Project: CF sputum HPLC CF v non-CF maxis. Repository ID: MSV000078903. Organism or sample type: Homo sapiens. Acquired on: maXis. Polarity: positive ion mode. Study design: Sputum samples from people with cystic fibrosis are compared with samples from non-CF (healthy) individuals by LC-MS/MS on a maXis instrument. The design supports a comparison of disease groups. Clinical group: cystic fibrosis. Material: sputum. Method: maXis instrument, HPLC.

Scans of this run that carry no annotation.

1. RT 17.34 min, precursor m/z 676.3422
strong (>30%): 263.1388
medium (5-30%): 118.0845 120.0797 136.0768 157.1328 158.1396 185.1267 201.1184 213.0858 228.1348 230.0775 242.1132 243.1373 264.1428 269.1288 299.1705 371.1490 378.1649 397.1705 414.1970 415.2018 416.2141 457.1631
weak (<5%): 215.1567 216.0993 228.1039 231.0954 381.1432

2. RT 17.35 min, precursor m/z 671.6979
strong (>30%): 263.1390
medium (5-30%): 201.1215 212.1348 229.1509 264.1422 265.1467 323.1671 414.1944 443.2466 458.2419
weak (<5%): 169.0969 217.1543 233.1491 243.1338 267.1312 299.1908 302.1422 326.1602 361.1655 364.7069 459.2532 477.3005 506.8907 554.2830 585.2824 643.4106 648.3673 658.3073

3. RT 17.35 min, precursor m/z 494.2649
strong (>30%): 203.1377 225.0990 268.1628
medium (5-30%): 110.0715 120.0797 136.0790 155.0819 166.0913 173.1250 201.1249 204.1423 208.0713 217.0812 226.1011 229.1622 235.1181 240.1695 257.1389 279.1690 284.1244 297.2150 315.1377 318.1408 372.1640 375.1959 397.2033 424.7020 431.2300

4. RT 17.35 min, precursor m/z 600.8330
strong (>30%): 116.0701 286.1761 297.1943 472.2531
medium (5-30%): 120.0763 212.1003 215.1375 226.1164 229.1191 229.1543 234.1064 287.1821 288.1750 314.2039 323.1706 325.1885 333.6898 341.1843 356.2141 382.2035 382.7100 430.7372 438.2334 444.2603 473.2557 535.2853 569.3037 570.3112

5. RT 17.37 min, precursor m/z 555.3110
strong (>30%): 203.1378 215.1382
medium (5-30%): 102.0549 117.9592 120.0784 147.1144 166.0846 171.1178 173.1274 183.1151 199.1042 204.1410 216.1409 217.1234 225.1235 230.0728 235.1157 243.1323 247.1093 268.1688 277.1196 373.2460 374.6917 425.2264 440.2413 440.7397 470.2986 511.2838

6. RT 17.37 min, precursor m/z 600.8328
strong (>30%): 116.0697 215.1400 286.1742 472.2546
medium (5-30%): 117.0712 120.0808 183.1455 211.1408 226.1169 229.1161 240.1713 285.1532 287.1737 297.1928 298.1948 314.2022 325.1876 341.1781 342.1926 382.2080 430.7314 431.2442 438.2328 444.2560 473.2702 478.7176 503.3009 535.2845

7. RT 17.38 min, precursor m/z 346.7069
strong (>30%): 120.0803 147.1133 156.1007 201.1235 260.1947 317.2168
medium (5-30%): 103.0557 113.1085 129.1025 130.0855 133.0619 142.1043 143.1185 148.1154 155.1201 177.0990 183.1157 184.0991 185.1675 188.0627 202.1263 203.1248 205.0965 223.1547 244.0951 251.1488 312.1611 332.1398

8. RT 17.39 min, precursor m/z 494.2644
strong (>30%): 225.0980
medium (5-30%): 110.0710 136.0751 152.0789 155.0809 167.0918 197.1019 203.1387 207.0865 208.0689 217.0827 226.0985 229.1523 235.1191 240.1704 241.1772 262.1183 268.1654 318.1451 319.1490 372.1628 373.1672 398.1830 403.2311 424.7051 425.2035 431.2292 492.3018

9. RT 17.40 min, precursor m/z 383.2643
strong (>30%): 304.2110 304.7119
medium (5-30%): 113.0586 115.0722 128.1078 136.0730 138.0556 142.0862 144.1124 154.0048 159.0894 160.1064 166.0882 193.1902 225.1469 226.1138 228.1383 235.1143 257.1071 275.1538 295.2115 305.2153 325.1584 336.1192 358.2658 363.0382 365.2159 372.1803

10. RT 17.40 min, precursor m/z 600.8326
strong (>30%): 116.0702 286.1758 297.1914 472.2546
medium (5-30%): 129.1011 215.1376 229.1565 230.1142 287.1760 298.1874 301.1261 323.1716 324.1734 325.1928 333.6906 341.1816 343.1705 358.1493 359.1637 383.2138 385.2676 427.2514 444.2591 445.2565 473.2614 474.2631 488.2709 535.2897

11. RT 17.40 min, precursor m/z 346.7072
strong (>30%): 130.0852 147.1117 156.1022 201.1225 317.2171
medium (5-30%): 98.0185 110.0729 120.0817 121.0840 129.1003 136.0757 141.1004 143.1194 166.0847 177.1059 183.1137 202.1270 205.0969 223.1567 227.0662 229.1154 244.0927 260.1975 283.0956 285.1163 318.2309 324.1661 327.2123

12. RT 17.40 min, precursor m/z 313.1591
strong (>30%): 120.0809
medium (5-30%): 103.0553 104.0551 121.0826
weak (<5%): 103.9639 105.0602 110.0717 118.0370 119.0727 125.0902 131.0477 136.0887 136.9877 142.0601 146.0610 149.0613 203.0256 204.0354 229.1471 247.9828 281.0820

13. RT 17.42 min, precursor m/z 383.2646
strong (>30%): 304.2117
medium (5-30%): 113.0587 115.0738 127.0752 128.1076 183.1091 186.1467 188.1473 246.1645 304.7133 305.2170 305.7162 315.1425
weak (<5%): 97.0662 99.1061 117.0928 118.0858 130.1072 136.0734 173.1764 174.1559 175.1541 195.0977 200.1957 295.2059 295.7003 302.2248 306.1152

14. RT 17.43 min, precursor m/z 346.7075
strong (>30%): 120.0809 201.1233 317.2227
medium (5-30%): 89.1094 99.0468 114.0897 125.0014 129.1014 130.0852 136.0741 138.0696 141.1017 143.1174 147.1116 156.1010 159.0900 183.1122 198.0627 202.1297 205.0983 260.1965 271.0601 282.1832 285.1663 286.1110 290.1851 313.2032 339.1808

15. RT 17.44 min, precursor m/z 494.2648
strong (>30%): 110.0712 155.0813 225.0979 240.1716 268.1639 279.1702
medium (5-30%): 104.0531 120.0784 136.0730 156.0847 173.1287 203.1380 208.0681 213.1575 214.1216 215.1387 216.0905 222.1411 235.1127 263.1374 265.1476 330.1558 356.3005 372.1802 383.2712 403.2390 424.7043 425.2266

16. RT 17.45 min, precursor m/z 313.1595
strong (>30%): 120.0807
medium (5-30%): 70.9008 103.0553 104.0551 110.0726 111.0773 121.0849 140.0013 156.9973 172.0024 177.9987 189.1303 195.1101 198.0201 201.1216 203.0852 212.8905 217.0092 229.0961 247.9078 249.1427 251.0008 251.0984 251.1772 253.0871 255.0773 268.2556 281.9228

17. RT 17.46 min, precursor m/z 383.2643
strong (>30%): 304.2108
medium (5-30%): 113.0590 115.0763 127.0733 128.1081 246.1673 304.7146 305.2109
weak (<5%): 112.1133 116.0774 116.1070 132.1036 136.0725 156.1033 156.1376 158.1520 171.1091 174.1077 179.0852 186.1467 197.1705 223.1141 227.0723 233.1674 247.0164 248.1927 295.2053 344.1492

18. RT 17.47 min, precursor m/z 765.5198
strong (>30%): 546.3649 547.3655 607.4152 704.4483 705.4626
medium (5-30%): 104.0531 116.1100 136.0794 138.0626 155.0973 159.0867 174.1163 187.1070 201.1227 215.1402 279.1308 331.1912 373.1347 386.1853 417.3109 458.2611 589.4020 590.3903 593.4142 608.4254 609.4180 706.4619 743.3597

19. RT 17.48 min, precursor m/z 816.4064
strong (>30%): 244.1298
medium (5-30%): 136.0739 147.0795 182.0835 226.1146 232.1715 232.2060 233.1310 245.1340 284.1570 285.1622 346.2288 355.1624 389.1791 415.2506 421.1983 429.7141 434.2441 451.2345 456.2092 487.2158 502.2805 503.2270 521.2173 538.2312 546.2747 571.2651 614.2908

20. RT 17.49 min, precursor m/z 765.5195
strong (>30%): 546.3666 547.3669 607.4142 704.4534
medium (5-30%): 138.0696 145.0967 150.0509 173.0913 215.1419 226.1505 226.1714 229.1525 279.1333 298.1773 327.1549 401.3222 434.3107 470.7300 548.3689 549.3506 592.3920 592.4286 593.4288 608.4261 609.4244 634.2602 705.4700 706.4672

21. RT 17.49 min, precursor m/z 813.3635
strong (>30%): 244.1277 415.2554
medium (5-30%): 132.1024 136.0762 148.0823 166.0831 226.1167 229.1516 231.1719 245.1316 254.1066 266.1466 283.1626 284.1555 294.1422 374.2093 389.1821 416.2560 429.2118 469.2516 502.2686 503.2872 571.2635 572.2667 614.2824 631.3285 666.2944 747.8115

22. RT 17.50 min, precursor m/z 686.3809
strong (>30%): 229.1544 244.0915 327.1298 345.1397 440.2144 458.2213
medium (5-30%): 120.0782 129.1022 137.0762 155.0875 185.1649 189.1221 211.1426 215.1371 216.0934 230.1588 261.1568 286.1745 301.1147 318.1826 328.1329 342.2408 346.1469 402.2424 413.2159 430.2286 441.2188 459.2334

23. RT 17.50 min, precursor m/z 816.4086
strong (>30%): 244.1296
medium (5-30%): 136.0771 147.0778 215.1394 228.1341 229.1543 231.1667 245.1311 266.1497 284.1571 355.1688 357.1754 372.1955 389.1865 391.1734 415.2546 416.2626 428.1917 501.9568 502.2910 510.1817 571.2764 599.2958 608.7827 614.2886 615.3081 633.3342
weak (<5%): 256.1699

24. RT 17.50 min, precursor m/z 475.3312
strong (>30%): 475.3243
medium (5-30%): 120.0413 120.0809 129.1022 130.1003 136.0778 170.1249 173.1174 195.0795 201.1234 215.1412 224.0535 229.1538 240.1344 257.0912
weak (<5%): 132.1009 144.0481 166.0601 198.1152 199.8119 207.0662 218.1236 228.1365 230.1626 269.1117 312.6932 386.7521 473.2698

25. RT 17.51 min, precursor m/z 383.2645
strong (>30%): 304.2123 304.7126
medium (5-30%): 113.0596 115.0751 127.0745 128.1059 246.1720 295.2062 305.2150
weak (<5%): 109.0657 112.1128 116.1043 120.0793 121.0826 129.1113 136.0756 142.0847 158.1549 174.1156 186.1469 187.1070 198.1888 200.2016 235.1114 300.2083 305.7157 306.1396 346.2252

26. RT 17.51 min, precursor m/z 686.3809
strong (>30%): 229.1541 244.0929 327.1292 345.1396 440.2122
medium (5-30%): 120.0791 147.0993 169.1321 216.0905 230.1594 233.1608 261.1566 286.1760 301.1139 309.1205 310.1065 317.1456 318.1812 328.1324 329.1378 342.2368 346.1419 412.2179 414.1920 430.2333 441.2128 443.2852 458.2235

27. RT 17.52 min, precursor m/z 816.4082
strong (>30%): 244.1300 415.2505
medium (5-30%): 132.1013 136.0750 147.0810 183.1478 226.1223 231.1705 245.1303 320.1304 356.1562 371.1880 372.1819 389.1812 416.2565 417.2583 429.2092 429.7266 472.1968 502.2883 503.2854 571.2694 572.2753 614.2905 615.2917 631.3344 632.3277
weak (<5%): 679.3311

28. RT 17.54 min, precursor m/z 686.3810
strong (>30%): 229.1545 244.0925 327.1283 345.1416 440.2128
medium (5-30%): 187.1576 189.0703 211.1445 217.0812 227.0672 230.1560 245.0967 261.1563 301.1174 310.0998 317.1443 318.1050 318.1822 319.1830 328.1341 342.2358 346.1436 383.1929 412.2175 430.2303 441.2082 442.2270 458.2208

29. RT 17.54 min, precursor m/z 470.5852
strong (>30%): 132.1007 136.0738 166.0605 225.0983 240.1723
medium (5-30%): 155.0806 197.1045 200.1407 208.0720 215.1382 226.1025 228.1320 229.1170 229.1535 231.1724 235.1194 243.1335 245.1865 318.1481 372.1623 373.1828 390.2043 411.1977 424.7072 425.2061 435.3355 453.3417 454.3420

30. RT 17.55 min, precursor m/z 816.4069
strong (>30%): 244.1279
medium (5-30%): 130.0482 167.0864 226.1129 229.1498 231.1691 245.1317 246.1274 266.1497 285.1683 355.1617 372.1894 374.2018 389.1881 415.2552 416.2562 441.2377 502.2864 565.2845 571.2719 572.2686 614.2977 632.3113 666.2844 667.2898 728.3707 730.2941 739.3195

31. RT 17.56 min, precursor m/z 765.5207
strong (>30%): 546.3626 547.3694 607.4166 704.4576
medium (5-30%): 113.0601 116.1061 158.1529 159.0867 166.0792 187.1057 229.1566 271.1530 341.2109 416.3046 417.3048 434.3097 529.3539 530.3602 548.3720 589.4020 590.3973 592.4001 593.4178 608.4152 609.4203 688.4638 705.4600 706.4601

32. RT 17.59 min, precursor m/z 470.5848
strong (>30%): 132.1019 215.1412 225.0977 453.3416
medium (5-30%): 110.0708 127.0883 129.0990 136.0731 155.0821 179.0928 197.1023 197.1271 199.1781 200.1398 201.1264 208.0729 226.0965 228.1369 231.1709 235.1147 240.1698 241.1683 243.1315 245.1913 268.1638 318.1453 372.1626 404.2490

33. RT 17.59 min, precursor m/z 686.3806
strong (>30%): 229.1547 244.0934 327.1285 345.1378
medium (5-30%): 116.0725 120.0819 129.1005 136.0759 166.0848 169.1346 175.0718 188.0709 211.1396 215.0979 215.1381 228.1370 231.1700 292.0989 301.1144 310.1050 329.1405 330.1618 342.2404 353.1774 371.1870 413.2122 440.2150 441.2119

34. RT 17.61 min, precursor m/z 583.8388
strong (>30%): 189.1223 200.1034 215.1394 317.1790 413.2153 453.2412 526.2990
medium (5-30%): 101.0712 118.0869 129.1010 190.1242 214.1196 285.1551 299.1744 300.1570 313.1876 314.1483 327.1947 328.1983 385.2184 414.2156 425.7357 438.2351 454.2513 498.2996 509.2795 524.2849 527.3116

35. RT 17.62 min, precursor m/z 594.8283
strong (>30%): 183.0748 189.1207 200.1027
medium (5-30%): 132.0999 166.0482 172.1115 172.1613 186.1264 187.1409 214.1208 215.1375 217.1223 229.1559 235.1065 242.1812 297.1552 317.1836 339.1606 398.2351 410.2447 413.2184 453.2437 477.8825 500.7614 501.2822 516.7729 526.2892 527.2917

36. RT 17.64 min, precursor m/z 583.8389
strong (>30%): 118.0864 189.1219 200.1025 215.1365 413.2132 453.2438 509.2718 526.2975
medium (5-30%): 143.1158 166.0522 183.0762 214.1174 242.1499 299.1693 300.1577 313.1903 317.1796 325.1855 327.2001 385.2184 396.1889 398.2395 414.2166 427.2339 438.2315 481.2768 498.3000 566.3234

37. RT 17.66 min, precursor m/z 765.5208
strong (>30%): 546.3640 547.3667 607.4168 704.4587
medium (5-30%): 113.0580 116.1070 271.1544 416.2981 434.3114 462.3069 530.3655 548.3704 589.4052 592.4026 608.4201 705.4603 706.4625
weak (<5%): 156.1384 158.1525 175.0696 417.3082 444.2960 445.2981 544.3894 590.4087 593.4124 609.4124 610.4247

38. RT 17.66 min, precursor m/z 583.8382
strong (>30%): 118.0862 189.1237 200.1020 215.1382 299.1714 317.1831 325.1538 371.2285 398.2415 413.2137 414.2213 453.2455 526.2929
medium (5-30%): 101.0699 214.1172 242.1469 257.1228 258.1451 297.1891 314.1469 325.1845 327.1966 342.2077 396.1880 425.2511 438.2344 498.3001 524.2809

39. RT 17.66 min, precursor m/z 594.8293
strong (>30%): 183.0756 189.1232 200.1025
medium (5-30%): 101.0712 118.0857 120.0774 143.1206 172.1091 190.1245 214.1163 257.1279 263.1470 295.1288 297.1584 334.1695 339.1501 385.2177 413.2086 428.2312 438.2411 453.2416 463.1470 475.2264 481.2722 487.3297 498.3021 500.7825 526.2972

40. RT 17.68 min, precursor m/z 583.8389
strong (>30%): 118.0853 189.1231 200.1009 215.1392 371.2304 526.3005
medium (5-30%): 101.0713 212.1007 214.1175 242.1508 257.1296 258.1484 299.1687 317.1834 325.1827 327.2063 343.2329 369.1983 370.2486 398.2411 410.2817 413.2101 453.2475 454.2582 498.2995 524.2842 527.2946 528.2921

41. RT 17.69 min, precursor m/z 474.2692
strong (>30%): 120.0793 136.0777 147.1148 215.1394
medium (5-30%): 102.0539 118.0845 129.1014 130.0845 167.0808 197.1273 200.1425 201.1247 213.1584 216.1439 228.1351 229.1180 231.1753 233.1665 243.1418 245.1894 253.1642 261.1538 263.1394 278.1537 279.0871 279.1074 385.2164 392.2353

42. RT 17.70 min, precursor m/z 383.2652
strong (>30%): 304.2120
medium (5-30%): 113.0595 115.0758 304.7137 305.2173
weak (<5%): 127.0754 128.1074 158.1543 246.1685 295.2031

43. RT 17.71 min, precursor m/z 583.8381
strong (>30%): 189.1227 215.1390 371.2309
medium (5-30%): 118.0871 129.0988 173.1265 183.0769 200.1006 201.1218 212.0989 216.1422 229.1525 258.1437 259.1483 268.1743 313.1875 317.1829 342.2106 343.2337 357.1830 372.2322 413.2159 425.7581 454.2430 498.3026 524.2805 526.2997 527.3048

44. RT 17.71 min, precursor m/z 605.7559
strong (>30%): 229.1550
medium (5-30%): 132.1029 183.1567 189.0866 189.1229 217.1205 230.0770 230.1576 263.1401 264.1401 314.2051 443.2429
weak (<5%): 97.1290 129.1010 134.8623 159.0667 182.0811 227.1774 229.1225 243.1339 318.1660 329.1545 345.1828 358.1552 417.2354 439.2009 442.1707 527.9691

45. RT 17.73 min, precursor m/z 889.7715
strong (>30%): 244.1289 245.1320
medium (5-30%): 147.0769 226.1177 227.1012 246.1308 355.1608 372.1853 374.2128 389.1789 442.1792 486.2285 614.2874 632.2985 633.3223 858.4219
weak (<5%): 159.0591 160.0939 227.1783 278.1177 315.1555 429.7219 446.2117 454.1929 502.2507 857.4278 859.4070 871.8873

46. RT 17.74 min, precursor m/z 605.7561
strong (>30%): 229.1530 263.1387
medium (5-30%): 116.0731 120.0823 132.0990 136.0765 155.0849 159.0881 166.0856 185.1628 215.1373 217.1158 229.1193 230.0734 230.1052 230.1600 243.1319 264.1422 300.1555 314.1989 342.1889 518.8130
weak (<5%): 199.1716 219.1479 239.1077 377.2128 428.6690 432.7580

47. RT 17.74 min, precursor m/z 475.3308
strong (>30%): 475.3252
medium (5-30%): 102.0570 113.0726 120.0794 129.0998 130.0859 132.1036 136.0745 137.0762 147.1143 166.0856 173.1297 200.1401 201.1253 211.1420 215.1386 216.1440 217.1383 227.1142 251.1025 253.1664 254.1670 296.2133
weak (<5%): 129.0209 223.0591 229.1487 284.1403 377.1163

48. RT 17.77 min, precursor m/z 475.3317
strong (>30%): 475.3257
medium (5-30%): 120.0809 129.0997 136.0753 173.1300 183.1467 185.1026 185.1629 200.1351 201.1186 201.1400 206.0966 215.1390 217.1297 228.1355 229.1548 233.1697 253.1639 270.1900
weak (<5%): 155.1134 158.9688 170.1223 200.1098 208.0592 237.1279 249.1049 282.1530 382.2958

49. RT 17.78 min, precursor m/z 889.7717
strong (>30%): 244.1287
medium (5-30%): 245.1308 355.1613 374.2088 389.1823 429.2114 441.1783 632.2982
weak (<5%): 115.0878 116.0453 211.1535 226.1226 227.1029 278.1510 372.1832 390.1873 414.1886 429.6983 498.2015 565.2925 614.2922 615.2912 616.3150 634.6956 728.3685 760.3517 857.4005 859.4059

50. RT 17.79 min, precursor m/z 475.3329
strong (>30%): 105.0573 115.0828 120.0800 129.1019 130.0867 136.0748 141.1098 155.1198 159.0935 166.0864 173.1276 197.1278 199.1790 200.1415 200.1801 201.1219 202.1278 205.0943 214.0981 215.1418 217.1263 229.1130 249.1518 292.6891
medium (5-30%): 185.1269 216.1384 269.1583 314.1855

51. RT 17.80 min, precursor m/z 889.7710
strong (>30%): 244.1288
medium (5-30%): 245.1317 246.1345 355.1596 372.1850 374.2042 389.1803 429.2078 510.7384
weak (<5%): 115.0835 147.0751 226.1199 229.1531 245.0392 261.1331 278.1181 293.1042 420.7204 429.2749 430.2077 441.1728 511.2193 551.2800 614.2776 615.2982 758.3219 858.4187 886.3799
